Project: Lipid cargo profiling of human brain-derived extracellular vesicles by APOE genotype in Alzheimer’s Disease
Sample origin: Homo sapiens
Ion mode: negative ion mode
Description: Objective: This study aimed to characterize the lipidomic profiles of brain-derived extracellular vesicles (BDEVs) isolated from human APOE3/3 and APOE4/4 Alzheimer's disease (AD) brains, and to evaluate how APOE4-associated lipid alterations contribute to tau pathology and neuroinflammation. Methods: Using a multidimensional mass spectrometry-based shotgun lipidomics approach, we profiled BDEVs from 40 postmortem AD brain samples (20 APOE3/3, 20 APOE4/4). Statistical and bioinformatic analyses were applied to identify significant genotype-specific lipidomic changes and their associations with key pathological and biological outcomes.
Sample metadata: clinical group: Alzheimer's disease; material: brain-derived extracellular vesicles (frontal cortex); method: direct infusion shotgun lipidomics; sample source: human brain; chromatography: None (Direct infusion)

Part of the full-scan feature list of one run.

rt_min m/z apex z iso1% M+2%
2.49 674.268 9.7e4 - - -
2.50 859.629 9.8e4 - - -
2.52 826.561 1.4e5 - - -
2.52 868.536 1.2e5 - - -
2.57 859.534 1.1e5 - - -
2.57 658.573 1.1e5 - - -
2.57 729.528 9.9e4 - - -
2.59 619.918 1.1e5 - - -
2.60 876.652 1.1e5 - - -
2.61 848.656 1.3e5 - - -
2.62 675.942 1.2e5 - - -
2.64 859.531 9.8e4 - - -
2.65 660.236 1.2e5 - - -
2.65 818.549 1.2e5 - - -
2.65 943.805 1.1e5 - - -
2.65 845.612 9.8e4 - - -
2.66 826.561 1.5e5 - - -
2.66 584.518 1.1e5 - - -
2.66 739.005 1.1e5 - - -
2.67 810.567 1.9e5 - - -
2.68 619.417 1.4e5 - - -
2.69 805.504 1.3e5 - - -
2.69 870.624 1.2e5 - - -
2.69 770.365 1.1e5 - - -
2.70 833.649 1.2e5 - - -
2.70 698.605 1.1e5 - - -
2.70 846.623 1.1e5 - - -
2.70 931.639 9.7e4 - - -
2.71 632.205 1.2e5 - - -
2.72 938.835 4.5e5 - - -
2.72 713.495 3.2e5 - - -
2.72 822.564 2.0e5 - - -
2.72 826.560 1.9e5 - - -
2.72 870.551 1.5e5 - - -
2.72 659.243 1.5e5 - - -
2.72 806.572 1.3e5 - - -
2.72 874.584 1.3e5 - - -
2.72 875.931 1.2e5 - - -
2.72 871.536 1.2e5 - - -
2.72 765.527 1.1e5 - - -
2.72 973.785 1.1e5 - - -
2.72 828.539 1.1e5 - - -
2.72 828.578 1.1e5 - - -
2.72 622.373 1.1e5 - - -
2.72 916.522 1.1e5 - - -
2.72 631.509 1.1e5 - - -
2.72 968.945 1.1e5 - - -
2.72 562.315 1.0e5 - - -
2.72 583.288 1.0e5 - - -
2.72 725.477 1.0e5 - - -
2.72 627.477 9.9e4 - - -
2.73 752.535 1.2e5 - - -
2.73 914.505 1.2e5 - - -
2.73 737.997 1.1e5 - - -
2.73 889.582 1.1e5 - - -
2.76 653.493 1.1e5 - - -
2.76 814.597 1.0e5 - - -
2.76 584.518 1.0e5 - - -
2.76 973.840 1.7e5 - - -
2.78 784.512 1.2e5 - - -
2.79 720.861 9.9e4 - - -
2.80 850.648 1.4e5 - - -
2.82 796.562 2.9e5 - - -
2.84 850.667 1.0e5 - - -
2.89 685.611 2.5e5 - - -
2.89 729.528 1.0e5 - - -
2.89 874.675 1.0e5 - - -
2.89 602.530 1.0e5 - - -
2.89 859.628 9.9e4 - - -
2.89 886.655 9.9e4 - - -
2.90 626.529 2.0e5 - - -
2.90 826.559 1.5e5 1 82 -
2.90 968.946 1.2e5 - - -
2.90 788.582 1.1e5 - - -
2.90 830.553 1.0e5 - - -
2.90 859.534 1.7e5 - - -
2.90 760.949 1.5e5 - - -
2.90 850.650 1.4e5 - - -
2.90 657.580 1.4e5 - - -
2.90 594.342 1.0e5 - - -
2.91 698.604 1.1e5 - - -
2.93 860.657 1.1e5 - - -
2.93 812.509 9.9e4 - - -
2.94 564.331 2.0e5 - - -
2.94 830.593 1.2e5 - - -
2.94 683.503 1.1e5 - - -
2.94 788.582 1.1e5 - - -
2.94 784.514 1.0e5 - - -
2.95 876.590 1.0e5 - - -
2.95 714.500 1.0e5 - - -
2.95 881.501 9.9e4 - - -
2.96 752.560 1.1e5 - - -
2.98 918.668 2.5e5 - - -
2.98 826.561 1.6e5 - - -
2.98 739.004 1.1e5 - - -
2.98 851.529 1.1e5 - - -
2.99 880.611 1.2e5 - - -
2.99 805.543 1.0e5 - - -
2.99 839.600 1.0e5 - - -
3.03 859.534 1.5e5 - - -
3.03 889.582 1.1e5 - - -
3.03 711.627 1.1e5 - - -
3.07 848.656 1.6e5 - - -
3.07 874.583 1.2e5 - - -
3.07 631.509 1.1e5 - - -
3.07 627.561 9.9e4 - - -
3.07 973.785 9.8e4 - - -
3.08 619.918 1.5e5 - - -
3.08 808.933 1.1e5 - - -
3.08 876.938 1.0e5 - - -
3.09 572.482 8.3e5 - - -
3.09 908.926 1.3e5 - - -
3.10 696.608 3.6e5 - - -
3.10 918.666 3.5e5 - - -
3.10 810.566 2.9e5 - - -
3.10 850.648 1.6e5 - - -
3.10 779.562 1.2e5 - - -
3.10 681.504 1.2e5 - - -
3.10 671.467 1.1e5 - - -
3.10 700.602 1.1e5 - - -
3.10 869.612 1.0e5 - - -
3.10 642.947 3.6e5 - - -
3.10 876.652 1.2e5 - - -
3.11 870.625 1.3e5 - - -
3.11 906.660 1.3e5 - - -
3.11 833.649 1.0e5 - - -
3.11 659.243 9.8e4 - - -
3.12 625.945 1.8e5 - - -
3.12 726.947 1.7e5 - - -
3.12 826.561 1.7e5 - - -
3.12 909.641 1.4e5 - - -
3.12 960.937 1.1e5 - - -
3.12 743.442 1.0e5 - - -
3.12 668.380 9.7e4 - - -
3.15 698.604 1.0e5 - - -
3.17 872.843 1.7e5 - - -
3.17 754.576 1.1e5 - - -
3.17 914.505 1.1e5 - - -
3.17 660.236 1.1e5 - - -
3.17 596.358 1.1e5 - - -
3.17 791.542 1.7e5 - - -
3.17 870.515 1.2e5 - - -
3.17 846.623 1.1e5 - - -
3.17 752.560 1.1e5 - - -
3.17 583.288 1.0e5 - - -
3.23 741.506 1.0e5 - - -
3.24 866.521 1.2e5 1 86 -
3.24 742.498 1.1e5 - - -
3.24 659.948 2.6e5 - - -
3.24 842.935 2.4e5 - - -
3.24 826.560 1.5e5 - - -
3.24 688.267 1.3e5 - - -
3.24 805.543 1.3e5 - - -
3.24 778.518 1.2e5 - - -
3.24 585.435 1.1e5 - - -
3.24 584.519 1.1e5 - - -
3.24 729.528 1.1e5 - - -
3.24 643.556 1.1e5 - - -
3.24 827.522 1.1e5 - - -
3.24 934.944 1.0e5 - - -
3.24 902.546 1.0e5 - - -
3.24 975.923 1.0e5 - - -
3.24 746.514 9.9e4 - - -
3.25 888.565 3.4e5 - - -
3.25 880.611 1.3e5 - - -
3.25 866.660 1.2e5 - - -
3.25 739.535 1.2e5 - - -
3.25 843.632 1.1e5 - - -
3.25 788.507 1.1e5 - - -
3.26 848.655 1.3e5 - - -
3.27 940.831 1.4e5 - - -
3.27 610.452 1.1e5 - - -
3.27 810.947 1.0e5 - - -
3.28 602.530 9.9e4 - - -
3.30 676.949 1.1e5 - - -
3.31 725.997 3.5e5 - - -
3.31 788.584 1.4e5 - - -
3.31 869.613 1.3e5 - - -
3.31 714.500 1.3e5 - - -
3.31 812.510 1.2e5 - - -
3.31 674.269 9.7e4 - - -
3.32 813.585 1.7e5 - - -
3.32 909.648 1.2e5 - - -
3.33 717.528 1.6e5 - - -
3.33 627.532 1.2e5 - - -
3.33 668.379 1.1e5 - - -
3.34 723.480 1.3e5 - - -
3.34 610.452 1.2e5 - - -
3.34 828.541 1.0e5 - - -
3.35 986.840 3.8e6 - - -
3.35 786.853 4.5e5 - - -
3.35 918.836 3.1e5 - - -
3.35 582.284 2.4e5 - - -
3.35 921.852 1.8e5 - - -
3.35 560.455 1.1e5 - - -
3.35 558.333 1.1e5 - - -
3.36 779.544 1.5e5 - - -
3.36 594.342 1.2e5 - - -
3.36 725.477 1.2e5 - - -
3.36 650.369 1.1e5 - - -
3.36 914.505 1.1e5 - - -
3.36 856.499 1.1e5 - - -
3.37 810.567 2.7e5 - - -
3.37 916.522 1.2e5 - - -
3.40 609.951 3.6e5 - - -
3.40 709.945 2.4e5 - - -
3.42 685.592 3.5e5 - - -
3.42 859.534 2.1e5 - - -
3.42 788.581 1.7e5 - - -
3.42 619.918 1.6e5 - - -
3.43 742.941 3.4e5 - - -
3.43 759.942 2.0e5 - - -
3.43 826.561 1.9e5 - - -
3.43 780.570 1.4e5 - - -
3.43 681.504 1.3e5 - - -
3.43 813.585 1.3e5 - - -
3.43 780.533 1.3e5 - - -
3.43 814.598 1.2e5 - - -
3.43 772.518 1.1e5 - - -
3.43 758.936 1.0e5 - - -
3.44 756.519 1.2e5 - - -
3.44 557.308 1.2e5 - - -
3.45 975.924 1.4e5 - - -
3.45 960.938 1.3e5 - - -
3.45 909.641 1.1e5 - - -
3.45 920.848 9.9e5 - - -
3.45 987.843 7.2e5 - - -
3.45 852.844 5.6e5 1 15 -
3.45 559.954 3.2e5 - - -
3.45 727.005 3.0e5 - - -
3.45 592.950 2.6e5 - - -
3.45 713.997 2.1e5 - - -
3.45 625.945 1.1e5 - - -
3.45 808.933 1.1e5 - - -
3.46 775.937 2.1e5 - - -
3.46 770.954 1.7e5 - - -
3.46 818.490 1.2e5 - - -
3.46 798.553 1.1e5 - - -
3.47 791.542 1.6e5 - - -
3.49 692.944 2.8e5 - - -
3.50 769.504 1.7e5 - - -
3.50 872.567 1.7e5 - - -
3.50 805.522 1.3e5 - - -
3.50 659.521 1.1e5 - - -
3.50 731.488 1.1e5 - - -
3.51 720.861 1.0e5 - - -
3.52 868.952 1.1e5 - - -
3.52 660.555 1.0e5 - - -
3.52 823.568 1.0e5 - - -
3.53 805.504 1.5e5 - - -
3.53 991.919 1.2e5 - - -
3.53 681.505 1.1e5 - - -
3.54 906.660 1.1e5 - - -
3.54 949.567 1.1e5 - - -
3.54 643.449 1.0e5 - - -
3.54 762.508 1.0e5 - - -
3.55 918.669 3.0e5 - - -
3.55 788.583 1.4e5 - - -
3.55 968.946 1.2e5 - - -
3.55 839.601 1.1e5 - - -
3.55 930.536 1.1e5 - - -
3.55 867.523 1.1e5 - - -
3.56 711.480 1.2e5 - - -
3.56 878.632 1.1e5 - - -
3.57 942.810 2.2e5 1 50 -
3.57 826.561 1.7e5 - - -
3.57 828.542 1.1e5 - - -
3.58 715.004 1.0e5 - - -
3.58 781.522 9.7e4 - - -
3.59 739.535 1.4e5 - - -
3.59 860.534 1.0e5 - - -
3.60 676.949 1.2e5 - - -
3.61 887.850 3.2e5 - - -
3.61 805.522 1.2e5 - - -
3.62 712.989 2.3e5 - - -
3.62 723.480 1.5e5 - - -
3.62 575.482 1.2e5 - - -
3.62 772.521 1.2e5 - - -
3.62 558.333 1.1e5 - - -
3.62 627.532 9.7e4 - - -
3.63 727.510 2.8e5 - - -
3.63 741.506 1.3e5 - - -
3.63 788.583 1.3e5 - - -
3.63 761.554 1.1e5 - - -
3.63 783.538 1.1e5 - - -
3.63 736.406 1.0e5 - - -
3.63 740.013 9.9e4 - - -
3.65 659.551 2.6e5 - - -
3.65 826.560 1.9e5 - - -
3.65 714.500 1.4e5 - - -
3.65 686.605 1.2e5 - - -
3.65 878.668 1.2e5 - - -
3.65 812.509 1.1e5 - - -
3.65 870.515 9.8e4 - - -
3.67 780.534 1.5e5 - - -
3.67 850.648 1.4e5 - - -
3.69 826.490 1.4e5 - - -
3.69 660.554 1.0e5 - - -
3.69 641.351 1.0e5 - - -
3.70 791.541 1.8e5 - - -
3.70 821.536 1.5e5 - - -
3.70 930.536 1.2e5 - - -
3.70 711.627 9.9e4 - - -
3.72 872.568 1.0e5 - - -
3.72 833.649 1.0e5 - - -
3.75 567.437 1.6e5 - - -
3.75 843.632 1.5e5 - - -
3.75 890.687 1.4e5 - - -
3.75 724.502 9.8e4 - - -
3.76 892.932 2.1e5 - - -
3.76 788.583 1.6e5 - - -
3.76 809.939 1.3e5 - - -
3.79 914.542 1.0e5 - - -
3.79 830.593 1.5e5 - - -
3.79 851.565 1.3e5 - - -
3.79 742.499 1.2e5 - - -
3.79 789.356 1.0e5 - - -
3.80 826.560 1.8e5 - - -
3.80 814.597 1.3e5 - - -
3.80 848.656 1.2e5 - - -
3.80 594.342 1.1e5 - - -
3.80 711.627 9.7e4 - - -
3.81 872.640 1.3e5 - - -
3.82 833.649 1.0e5 - - -
3.82 968.946 9.9e4 - - -
3.83 619.417 2.1e5 - - -
3.84 942.928 1.9e5 - - -
3.84 608.321 1.1e5 - - -
3.85 717.528 1.2e5 - - -
3.85 876.938 1.1e5 - - -
3.85 676.949 1.1e5 - - -
3.86 713.495 2.6e5 1 48 -
3.86 711.480 1.2e5 - - -
3.86 852.540 1.1e5 - - -
3.86 798.533 2.0e5 - - -
3.86 880.611 1.5e5 - - -
3.86 789.356 1.2e5 - - -
3.86 729.564 1.1e5 - - -
3.86 931.639 1.0e5 - - -
3.86 592.363 1.0e5 - - -
3.87 858.929 1.7e5 1 49 -
3.87 868.953 9.9e4 - - -
3.88 792.938 2.4e5 - - -
3.91 918.543 9.8e4 - - -
3.92 564.536 1.3e5 - - -
3.92 788.583 1.3e5 - - -
3.92 729.528 1.2e5 - - -
3.92 830.593 1.2e5 - - -
3.92 647.466 1.1e5 - - -
3.92 896.494 1.0e5 - - -
3.92 965.562 1.0e5 - - -
3.92 793.559 9.9e4 - - -
3.96 711.479 1.1e5 - - -
3.97 726.503 3.7e5 - - -
3.97 724.487 2.2e5 - - -
3.97 834.586 2.0e5 - - -
